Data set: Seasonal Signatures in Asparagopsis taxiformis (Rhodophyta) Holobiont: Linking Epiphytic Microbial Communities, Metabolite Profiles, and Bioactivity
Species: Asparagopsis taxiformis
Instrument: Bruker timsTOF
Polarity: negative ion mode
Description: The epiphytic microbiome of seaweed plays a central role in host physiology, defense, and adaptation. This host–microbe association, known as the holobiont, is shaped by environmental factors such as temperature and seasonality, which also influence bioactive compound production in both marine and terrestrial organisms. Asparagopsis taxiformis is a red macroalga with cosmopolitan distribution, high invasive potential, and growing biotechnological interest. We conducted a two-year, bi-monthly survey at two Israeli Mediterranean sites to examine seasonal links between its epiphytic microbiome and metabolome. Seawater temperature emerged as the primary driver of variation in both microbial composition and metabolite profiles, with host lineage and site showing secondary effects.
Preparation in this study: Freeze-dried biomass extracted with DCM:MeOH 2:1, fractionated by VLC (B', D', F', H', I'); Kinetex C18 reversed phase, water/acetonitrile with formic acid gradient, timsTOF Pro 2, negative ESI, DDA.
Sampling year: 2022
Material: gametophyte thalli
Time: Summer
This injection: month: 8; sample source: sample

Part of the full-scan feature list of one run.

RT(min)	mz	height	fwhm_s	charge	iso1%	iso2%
7.45	463.292	2.2e3	4	-	-	-
7.45	210.887	1.1e3	8	-	-	-
7.47	654.568	2.4e3	32	-	-	-
7.47	244.906	1.6e3	27	-	-	-
7.49	653.302	3.4e3	4	-	-	-
7.49	652.570	3.2e3	27	-	-	-
7.49	650.572	3.0e3	28	-	-	-
7.49	661.246	2.8e3	9	-	-	-
7.49	606.998	2.0e3	11	-	-	-
7.49	244.828	1.9e3	168	-	-	-
7.49	605.062	1.4e3	7	-	-	-
7.49	333.221	1.3e3	5	-	-	-
7.50	333.247	2.4e3	20	-	-	-
7.50	253.217	1.6e3	11	-	-	-
7.50	449.327	1.2e3	4	-	-	-
7.50	447.141	1.2e3	5	-	-	-
7.50	418.661	1.2e3	4	-	-	-
7.52	634.603	4.9e3	16	-	-	-
7.52	632.605	4.9e3	15	-	-	-
7.52	536.666	3.5e3	20	-	-	-
7.52	692.522	3.4e3	39	-	-	-
7.52	494.674	3.3e3	16	-	-	-
7.52	337.206	3.1e3	4	-	-	-
7.52	630.607	2.5e3	12	-	-	-
7.52	636.602	2.3e3	31	-	-	-
7.52	792.456	2.0e3	7	-	-	-
7.52	750.507	1.8e3	37	-	-	-
7.52	748.507	1.7e3	14	-	-	-
7.52	420.659	1.6e3	11	-	-	-
7.52	236.756	1.0e3	5	-	-	-
7.54	538.663	5.0e3	13	-	-	-
7.54	700.514	3.5e3	38	-	-	-
7.54	540.661	3.1e3	22	-	-	-
7.54	796.453	3.1e3	10	-	-	-
7.54	794.455	2.9e3	10	-	-	-
7.54	496.672	2.2e3	5	-	-	-
7.54	492.676	2.1e3	33	-	-	-
7.54	752.504	2.0e3	20	-	-	-
7.54	798.451	1.8e3	8	-	-	-
7.54	469.122	1.6e3	9	-	-	-
